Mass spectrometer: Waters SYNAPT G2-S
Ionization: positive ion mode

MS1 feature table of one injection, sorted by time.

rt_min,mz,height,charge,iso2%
19.94,418.7773,2.8e2,-,-
19.94,479.7410,2.1e2,-,-
19.94,475.7575,1.7e2,-,-
20.00,461.7700,2.8e2,-,-
20.00,447.8104,2.7e2,-,-
20.00,425.8302,2.5e2,-,-
20.00,217.8597,2.4e2,-,-
20.00,546.7247,2.0e2,-,-
20.00,438.8299,2.0e2,-,-
20.06,385.8419,1.1e3,-,-
20.06,286.8828,3.9e2,-,-
20.06,370.8424,2.9e2,-,-
20.06,230.8893,2.8e2,-,-
20.06,381.8232,2.7e2,-,-
20.06,362.8196,2.6e2,-,-
20.06,484.7669,2.4e2,-,-
20.06,376.8491,2.1e2,-,-
20.06,310.8684,1.8e2,-,-
20.06,311.8561,1.5e2,-,-
20.12,363.8611,4.0e2,-,-
20.12,304.8940,3.1e2,-,-
20.12,409.7908,2.9e2,-,-
20.12,408.8275,2.8e2,-,-
20.12,312.8412,2.6e2,-,-
20.12,470.7891,2.5e2,-,-
20.12,505.8055,1.7e2,-,-
20.17,267.8755,4.3e2,-,-
20.17,424.8949,3.5e2,-,-
20.17,362.8252,3.0e2,-,-
20.17,418.8787,2.9e2,-,-
20.17,263.8708,2.6e2,-,-
20.17,538.2813,2.5e2,-,-
20.17,490.8379,1.9e2,-,-
20.17,356.9063,1.5e2,-,-
20.25,309.8594,5.2e2,-,-
20.25,262.9221,2.8e2,-,-
20.25,492.7770,2.6e2,-,-
20.25,386.8465,2.5e2,-,-
20.25,400.8133,2.1e2,-,-
20.25,554.7465,2.0e2,-,-
20.25,417.7791,1.8e2,-,-
20.25,399.8313,1.3e2,-,-
20.31,240.8829,7.2e2,-,-
20.31,429.2350,4.5e2,-,-
20.31,308.8610,3.1e2,-,-
20.31,376.8575,2.9e2,-,-
20.31,371.8302,2.8e2,-,-
20.31,352.8304,2.5e2,-,-
20.31,245.8933,2.4e2,-,-
20.31,360.8931,2.1e2,-,-
20.31,417.7732,2.1e2,-,-
20.31,502.7625,2.0e2,-,-
20.31,281.8654,1.9e2,-,-
20.31,507.7506,1.7e2,-,-
20.31,469.7602,1.7e2,-,-
20.31,468.7599,1.6e2,-,-
20.37,190.9323,5.8e2,-,-
20.37,369.8391,4.2e2,-,-
20.37,391.8150,3.9e2,-,-
20.37,270.9059,3.6e2,-,-
20.37,340.8444,2.7e2,-,-
20.37,264.8638,2.7e2,-,-
20.37,368.8362,2.3e2,-,-
20.37,257.1451,2.2e2,-,-
20.37,364.8203,2.1e2,-,-
20.37,417.8117,2.0e2,-,-
20.37,399.8090,1.9e2,-,-
20.37,362.8843,1.7e2,-,-
20.44,396.7872,4.0e2,-,-
20.44,314.8773,4.0e2,-,-
20.44,462.2693,2.6e2,-,-
20.44,316.8691,2.1e2,-,-
20.44,402.8162,2.1e2,-,-
20.44,320.8652,1.8e2,-,-
20.49,318.8603,5.5e2,-,-
20.49,324.8329,4.2e2,-,-
20.49,295.8671,4.0e2,-,-
20.49,386.8101,2.9e2,-,-
20.49,251.9056,2.7e2,-,-
20.49,286.9205,2.7e2,-,-
20.49,234.9009,2.5e2,-,-
20.49,467.8167,1.8e2,-,-
20.49,208.9432,1.8e2,-,-
20.55,385.8058,2.2e2,-,-
20.55,449.7728,1.7e2,-,-
20.61,339.8298,6.8e2,-,-
20.61,313.8815,6.7e2,-,-
20.61,267.8715,4.7e2,-,-
20.61,408.8264,3.5e2,-,-
20.61,382.8319,2.7e2,-,-
20.61,461.7751,2.2e2,-,-
20.61,441.2946,2.0e2,-,-
20.61,368.8311,1.8e2,-,-
20.67,240.8862,4.7e2,-,-
20.67,334.8246,4.5e2,-,-
20.67,389.8105,4.2e2,-,-
20.67,247.8853,3.3e2,-,-
20.67,331.8493,3.1e2,-,-
20.67,255.8783,2.6e2,-,-
20.67,302.8903,2.5e2,-,-
